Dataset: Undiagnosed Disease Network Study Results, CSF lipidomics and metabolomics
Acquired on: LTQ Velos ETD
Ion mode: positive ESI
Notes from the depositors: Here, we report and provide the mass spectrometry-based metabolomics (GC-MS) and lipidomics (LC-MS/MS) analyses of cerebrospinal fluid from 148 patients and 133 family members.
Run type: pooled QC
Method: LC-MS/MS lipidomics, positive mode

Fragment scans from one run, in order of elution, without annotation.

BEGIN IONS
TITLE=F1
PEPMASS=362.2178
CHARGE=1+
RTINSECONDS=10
97.066 8
99.010 10
101.078 6
111.072 4
113.054 9
115.092 7
123.042 5
157.003 8
177.157 3
181.088 3
215.147 4
277.019 4
285.147 6
299.065 9
302.184 6
303.037 3
317.307 3
318.853 7
326.337 5
327.181 18
344.189 18
345.232 100
END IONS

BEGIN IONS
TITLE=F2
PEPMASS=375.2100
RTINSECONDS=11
91.910 27
123.081 33
157.957 31
159.008 25
164.919 34
191.933 28
207.781 27
236.087 31
263.047 32
268.018 27
274.127 32
283.875 29
307.244 23
319.109 100
354.848 32
357.198 27
368.662 32
END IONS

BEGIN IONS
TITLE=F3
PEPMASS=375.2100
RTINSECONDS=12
112.103 5
121.078 4
133.080 4
153.100 3
169.038 9
209.130 3
211.171 5
217.170 4
229.117 5
255.283 5
263.186 6
271.120 10
277.166 6
287.209 9
291.017 5
298.258 11
299.120 5
300.144 4
302.870 4
311.227 5
313.290 10
315.079 31
315.931 7
317.096 24
319.163 13
321.153 5
329.344 14
330.203 3
331.192 16
333.286 4
340.165 11
344.885 5
347.169 4
357.166 100
358.147 38
359.019 4
END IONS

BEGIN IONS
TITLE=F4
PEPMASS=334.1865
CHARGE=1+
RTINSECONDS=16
93.131 4
97.041 35
99.021 23
101.056 26
109.140 19
111.076 13
113.050 26
115.036 25
123.078 12
131.055 9
139.072 9
141.101 4
143.118 4
145.035 4
149.120 14
153.158 6
155.083 11
157.073 17
167.051 19
169.067 27
171.058 38
173.037 5
185.102 4
187.035 7
204.146 11
225.166 4
227.241 4
249.057 4
257.158 9
271.160 5
274.222 4
276.246 4
290.125 4
299.018 15
316.139 35
317.120 100
END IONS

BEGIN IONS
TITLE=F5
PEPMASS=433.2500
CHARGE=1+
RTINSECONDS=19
85.120 8
127.046 7
141.141 11
155.184 7
169.192 7
208.855 8
210.827 25
249.076 7
257.076 9
261.275 8
271.167 9
275.161 22
289.149 24
293.149 9
301.105 13
303.253 6
313.127 16
320.857 38
322.919 36
329.089 8
331.205 12
335.054 7
342.167 7
343.124 6
345.129 53
349.000 7
359.188 11
373.058 52
375.027 25
387.412 10
388.297 6
389.234 27
397.121 17
401.008 7
415.186 94
416.229 100
END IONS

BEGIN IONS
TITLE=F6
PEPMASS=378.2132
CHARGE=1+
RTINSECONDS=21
97.115 21
99.034 45
101.080 19
109.087 5
111.074 18
113.087 18
115.023 14
123.107 25
125.079 5
127.121 13
139.066 9
157.117 11
171.151 8
181.007 8
211.146 5
219.135 7
227.087 6
247.043 5
248.224 30
276.344 8
285.287 10
289.243 10
293.037 15
297.119 10
304.240 6
315.052 6
318.038 33
320.207 10
332.142 8
333.190 10
334.245 10
334.989 10
343.278 17
360.151 100
361.220 80
363.211 10
END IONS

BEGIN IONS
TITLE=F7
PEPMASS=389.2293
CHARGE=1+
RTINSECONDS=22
139.170 9
167.075 5
209.081 9
211.135 8
231.212 5
249.170 8
255.160 4
269.176 16
275.216 13
277.064 5
283.242 7
287.115 5
289.014 6
291.154 10
297.241 4
301.206 16
302.887 5
304.108 10
305.248 6
311.163 5
315.267 9
317.140 7
326.321 6
327.092 5
329.146 38
331.172 24
333.216 9
340.284 6
343.237 6
345.188 14
346.115 5
347.228 7
353.289 10
354.277 12
371.208 100
372.261 85
END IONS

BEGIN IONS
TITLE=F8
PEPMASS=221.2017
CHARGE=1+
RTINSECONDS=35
109.122 3
113.061 6
147.180 3
161.125 29
179.130 19
185.193 5
193.181 19
203.145 100
204.091 13
END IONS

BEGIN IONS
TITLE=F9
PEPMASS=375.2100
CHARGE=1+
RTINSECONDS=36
95.133 6
123.136 13
155.054 8
163.149 14
165.080 6
183.163 8
202.111 8
206.918 7
227.107 9
235.829 6
245.203 7
255.165 8
277.188 6
287.017 18
287.883 8
298.177 14
299.198 7
301.101 19
303.913 8
311.366 6
313.364 7
315.111 27
317.166 22
319.170 39
320.132 7
321.325 7
329.218 25
331.036 24
332.123 7
333.111 20
339.220 8
340.253 29
343.196 7
347.139 20
357.138 100
358.177 97
END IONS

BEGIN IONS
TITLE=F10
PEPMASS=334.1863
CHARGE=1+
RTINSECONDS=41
97.104 32
99.073 21
101.060 38
109.123 13
111.022 16
113.077 21
115.095 30
123.160 11
131.112 12
137.173 6
138.987 5
141.071 9
143.125 5
145.062 5
149.028 29
155.159 10
157.071 11
167.168 16
169.129 36
171.179 42
173.214 9
181.142 7
183.123 8
187.071 6
204.151 10
257.098 19
267.144 5
271.279 10
274.259 5
281.204 5
289.023 7
290.124 6
299.115 15
315.204 5
316.229 33
317.143 100
END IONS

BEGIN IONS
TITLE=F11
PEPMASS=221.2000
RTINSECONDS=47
109.091 11
125.093 12
135.141 4
147.101 6
161.158 23
161.948 3
163.161 18
165.201 15
175.165 20
177.209 4
179.083 13
191.071 5
193.044 10
201.020 3
203.100 100
204.003 8
END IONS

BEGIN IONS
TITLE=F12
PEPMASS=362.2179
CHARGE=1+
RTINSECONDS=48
97.119 11
99.066 18
101.123 10
111.070 6
113.121 11
115.158 7
123.127 8
127.128 4
139.096 3
141.122 6
157.146 14
171.112 3
215.134 4
219.120 3
231.952 10
263.190 3
275.030 5
285.229 6
299.206 8
301.150 5
302.013 11
303.076 6
304.144 7
305.013 5
317.292 8
318.213 4
319.146 8
327.141 27
344.309 37
345.183 100
END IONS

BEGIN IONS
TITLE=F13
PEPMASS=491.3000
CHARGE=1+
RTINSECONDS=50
123.101 10
156.947 9
195.226 10
199.091 11
211.108 9
266.890 10
295.054 13
321.131 9
343.175 9
360.983 20
365.047 10
371.141 17
389.196 12
391.199 10
393.040 10
394.956 10
399.180 9
401.217 10
403.208 34
406.939 20
415.328 20
416.041 12
417.039 25
431.133 37
433.255 35
435.242 13
446.418 10
449.751 10
455.263 23
456.205 32
461.107 13
463.001 9
470.533 13
472.447 20
473.147 100
474.171 71
END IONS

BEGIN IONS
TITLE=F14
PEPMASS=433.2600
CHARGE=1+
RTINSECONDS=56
99.060 8
149.082 8
209.029 6
210.974 16
228.097 6
229.126 7
233.236 8
245.126 5
255.185 6
258.992 9
262.848 8
265.213 7
271.185 7
275.225 15
289.259 23
301.198 10
313.162 10
318.780 6
320.929 30
322.031 5
322.984 27
329.136 6
331.175 6
333.114 6
335.018 9
345.202 17
359.223 8
373.212 21
375.076 28
387.276 15
389.031 6
390.214 7
397.266 15
398.301 16
415.214 100
416.241 79
END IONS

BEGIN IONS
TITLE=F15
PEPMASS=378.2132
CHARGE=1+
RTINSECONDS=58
97.105 30
99.100 28
111.004 10
113.101 15
115.052 21
123.097 11
124.124 11
137.127 12
139.071 7
141.144 15
155.178 7
157.144 23
171.177 7
183.077 6
212.983 7
231.148 8
248.200 13
255.267 7
265.142 8
290.052 6
293.075 9
295.992 7
306.058 10
315.152 14
316.217 10
318.218 22
320.095 12
332.116 8
333.148 6
334.085 16
335.042 6
343.204 13
346.156 7
350.299 7
360.170 100
361.185 70
END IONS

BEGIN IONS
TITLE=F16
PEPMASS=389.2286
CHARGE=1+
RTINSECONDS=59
123.135 13
133.082 6
135.137 5
165.186 8
183.120 11
195.180 8
219.170 6
227.157 8
240.897 5
245.173 6
253.052 10
259.304 16
263.212 8
271.226 13
275.114 7
277.099 9
291.080 14
301.137 7
305.039 12
312.122 6
315.089 16
326.314 5
329.095 19
330.123 7
331.195 11
332.187 6
333.169 24
343.221 25
345.113 25
346.041 8
347.269 7
353.172 17
354.176 11
359.217 7
371.129 100
372.174 88
END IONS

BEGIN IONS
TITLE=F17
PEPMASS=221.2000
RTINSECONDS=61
111.107 3
113.139 3
123.084 9
125.139 6
149.058 8
161.201 17
163.187 16
165.185 10
175.206 23
179.161 20
189.102 3
193.138 16
203.116 100
END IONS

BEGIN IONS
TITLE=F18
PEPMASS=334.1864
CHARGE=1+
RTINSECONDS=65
97.086 32
99.023 28
101.072 31
109.108 16
111.100 7
113.122 28
115.136 35
123.067 12
125.117 5
127.084 5
129.138 5
131.036 12
139.159 6
141.030 6
149.117 22
155.202 13
157.076 15
159.160 5
165.177 6
167.052 20
169.076 33
171.156 42
187.131 7
204.170 13
225.235 5
229.135 4
247.216 6
257.163 13
267.201 7
271.156 5
274.154 6
289.171 4
299.263 19
316.146 34
317.110 100
317.807 5
END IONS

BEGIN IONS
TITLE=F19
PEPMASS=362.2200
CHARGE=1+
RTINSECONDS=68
97.113 9
99.100 13
101.130 5
113.012 9
115.054 5
123.075 12
157.079 11
167.158 4
169.109 5
232.153 6
285.228 6
299.053 5
302.085 10
303.142 6
305.156 4
319.114 3
326.257 3
327.210 17
344.073 19
345.158 100
345.788 3
END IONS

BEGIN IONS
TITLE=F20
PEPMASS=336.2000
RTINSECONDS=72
94.990 6
101.119 18
115.141 15
125.049 5
131.161 8
141.105 7
155.121 5
157.070 6
159.086 4
164.078 4
169.082 6
201.118 8
209.255 7
214.877 4
242.915 5
247.160 4
248.268 4
251.149 11
269.223 4
271.175 6
273.308 7
276.202 7
277.159 9
278.160 11
279.156 6
290.136 9
291.168 6
292.213 10
294.331 9
300.350 7
301.172 33
304.366 5
308.185 6
318.352 84
319.244 100
320.188 4
END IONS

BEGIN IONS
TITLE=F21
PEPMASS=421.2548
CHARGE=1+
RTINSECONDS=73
123.136 5
139.048 5
153.069 4
177.088 6
193.125 5
217.195 4
219.148 4
251.033 6
253.169 6
269.087 4
275.213 5
277.157 5
281.156 4
291.237 10
301.134 8
307.167 5
321.277 6
333.262 13
335.189 4
337.048 4
338.912 4
349.222 8
357.277 4
361.107 28
362.128 4
363.275 22
367.076 4
375.305 12
376.328 4
377.194 16
378.076 3
385.296 10
386.118 8
393.245 4
403.233 100
404.219 27
END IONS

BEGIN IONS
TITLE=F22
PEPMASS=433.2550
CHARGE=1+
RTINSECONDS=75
123.055 8
124.037 5
137.145 10
141.146 13
209.026 11
211.051 16
227.087 6
261.227 7
275.274 14
285.129 5
289.146 21
312.167 5
313.186 6
319.012 7
321.128 24
322.988 24
327.029 5
329.228 6
331.194 6
333.160 7
335.251 12
345.261 27
351.315 11
356.241 4
359.296 7
371.194 6
373.234 34
375.195 15
388.957 19
389.809 5
391.207 8
397.429 6
398.312 6
405.131 9
415.170 100
416.225 92
END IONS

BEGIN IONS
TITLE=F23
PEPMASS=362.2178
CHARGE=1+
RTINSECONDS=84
97.118 8
99.013 10
101.077 4
111.057 6
113.117 7
115.026 3
123.137 6
139.088 3
157.127 4
232.182 4
256.952 3
271.188 4
284.913 4
302.091 16
303.113 6
304.337 3
305.269 5
317.217 6
319.310 4
326.679 7
327.309 15
344.175 19
345.130 100
END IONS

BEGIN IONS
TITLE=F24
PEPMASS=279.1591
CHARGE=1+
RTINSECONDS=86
123.071 5
137.080 4
149.020 21
167.007 4
177.078 3
193.100 3
201.152 4
205.074 100
215.211 4
219.126 20
221.060 18
233.205 12
237.183 6
243.243 13
251.268 3
261.189 81
262.148 3
279.163 52
END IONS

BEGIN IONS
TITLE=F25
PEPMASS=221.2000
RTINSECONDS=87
113.094 5
123.092 6
125.061 12
133.116 4
135.143 3
137.133 5
151.200 3
159.155 3
161.162 16
163.101 21
165.177 15
175.135 15
177.039 13
179.111 12
193.174 11
203.098 100
204.096 6
END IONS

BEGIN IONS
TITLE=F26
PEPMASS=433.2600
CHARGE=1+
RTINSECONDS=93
123.161 14
127.117 7
137.181 5
141.155 11
209.100 5
210.917 6
263.142 6
267.290 7
275.217 17
285.076 16
287.263 7
289.157 8
293.270 6
303.165 5
305.124 5
313.184 7
319.186 11
321.003 27
323.071 24
329.356 10
333.105 8
335.174 8
345.185 19
361.100 6
371.306 7
373.157 31
374.126 8
375.092 13
377.946 8
387.335 7
389.143 16
391.323 8
397.210 11
398.361 15
415.321 100
416.333 59
END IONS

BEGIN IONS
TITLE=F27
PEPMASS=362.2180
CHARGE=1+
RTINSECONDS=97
95.064 3
97.098 10
99.038 16
101.099 7
113.110 8
115.119 4
123.076 9
157.114 13
169.180 5
177.214 4
181.114 3
227.186 4
277.092 4
285.214 5
295.181 4
299.137 3
302.208 11
304.989 4
309.091 4
318.176 4
319.100 5
327.124 22
344.307 22
345.135 100
346.365 3
END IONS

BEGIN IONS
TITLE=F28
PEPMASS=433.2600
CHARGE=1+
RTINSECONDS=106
115.124 10
123.047 7
127.152 8
137.142 8
141.187 8
208.989 9
211.033 9
223.144 5
271.288 6
275.222 27
289.212 25
293.060 16
302.940 10
313.198 14
317.047 6
319.167 7
320.961 38
322.963 37
327.143 6
329.235 9
333.162 8
334.907 15
345.284 22
349.135 6
359.309 11
373.132 43
374.225 6
375.103 33
377.137 13
382.350 9
388.361 9
389.264 20
397.280 13
398.260 13
415.225 91
416.273 100
END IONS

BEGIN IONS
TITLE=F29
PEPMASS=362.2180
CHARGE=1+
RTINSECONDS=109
99.128 13
101.120 5
113.052 8
115.054 5
123.128 5
141.169 3
157.102 12
165.168 3
232.268 7
275.210 4
277.083 4
285.059 3
298.960 5
302.005 6
303.094 3
316.226 3
317.180 5
319.121 3
327.161 25
344.318 26
345.235 100
END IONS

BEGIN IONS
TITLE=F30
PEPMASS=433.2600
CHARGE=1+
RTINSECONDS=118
85.117 8
109.140 9
139.114 7
141.133 16
197.221 6
209.029 9
211.129 12
222.999 7
271.318 7
275.131 19
285.168 6
289.131 17
301.168 11
302.240 7
303.178 7
313.145 11
318.986 11
320.962 40
322.952 24
335.030 11
345.186 19
348.177 10
349.064 6
356.204 10
359.177 8
370.363 6
371.101 11
373.152 29
374.945 22
387.292 24
388.880 34
397.223 17
398.315 13
405.173 8
415.145 100
416.271 96
END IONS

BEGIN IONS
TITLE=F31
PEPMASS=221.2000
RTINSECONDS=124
111.128 7
113.078 6
147.123 4
151.139 5
161.124 21
163.134 15
165.136 4
175.184 29
177.167 17
179.205 15
193.105 17
203.116 100
204.094 7
END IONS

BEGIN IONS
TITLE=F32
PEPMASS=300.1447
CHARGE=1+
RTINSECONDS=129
225.208 4
237.192 6
254.205 5
255.056 5
265.211 4
268.309 4
282.099 50
283.140 100
END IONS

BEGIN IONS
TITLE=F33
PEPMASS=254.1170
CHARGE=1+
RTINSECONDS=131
109.064 19
123.148 15
161.067 15
168.063 13
179.044 16
194.081 50
195.186 100
206.218 12
208.007 15
211.109 64
234.851 13
234.866 12
236.093 34
236.125 20
END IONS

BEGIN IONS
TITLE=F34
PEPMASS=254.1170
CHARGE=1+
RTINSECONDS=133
58.975 100
194.124 5
195.186 3
208.164 7
236.101 20
237.121 4
END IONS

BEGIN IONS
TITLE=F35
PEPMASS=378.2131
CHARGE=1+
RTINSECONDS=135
97.063 9
99.035 11
113.108 9
115.146 8
151.991 9
157.034 9
177.124 6
181.039 8
189.176 8
191.118 16
196.075 8
197.159 9
221.218 8
231.142 10
233.029 13
247.058 6
249.183 6
289.181 7
307.095 13
315.189 11
318.253 8
320.336 8
325.157 10
332.294 8
333.305 11
334.299 6
335.260 16
335.971 9
342.212 12
343.106 36
346.082 13
354.817 10
359.411 17
360.250 100
361.137 68
369.432 64
END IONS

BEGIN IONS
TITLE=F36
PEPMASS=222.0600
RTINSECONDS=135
178.124 7
188.090 33
189.096 100
190.102 40
END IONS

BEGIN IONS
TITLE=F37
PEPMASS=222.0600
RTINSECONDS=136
113.012 35
130.072 4
143.125 13
162.181 4
168.993 63
176.181 9
178.165 6
180.155 5
187.049 100
194.139 5
204.080 60
205.088 17
END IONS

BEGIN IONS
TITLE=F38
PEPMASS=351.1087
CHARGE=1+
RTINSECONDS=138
143.996 6
163.165 11
164.165 7
165.115 5
171.195 19
189.193 4
191.170 12
192.093 9
193.235 5
210.133 89
211.243 34
218.257 12
219.178 3
225.143 4
230.109 4
231.158 20
245.253 4
261.264 4
267.288 3
269.243 4
273.264 5
287.298 4
291.248 5
293.129 20
303.324 10
305.367 14
307.239 4
308.209 13
315.271 9
319.169 17
323.196 6
330.398 6
331.338 22
332.360 65
333.300 100
334.260 9
END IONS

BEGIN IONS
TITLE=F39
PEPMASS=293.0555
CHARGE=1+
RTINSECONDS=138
197.058 41
215.066 98
243.028 14
261.039 100
275.077 62
END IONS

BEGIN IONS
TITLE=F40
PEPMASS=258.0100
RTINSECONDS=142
104.081 100
125.157 5
198.241 4
215.271 7
239.208 6
240.230 14
241.228 9
END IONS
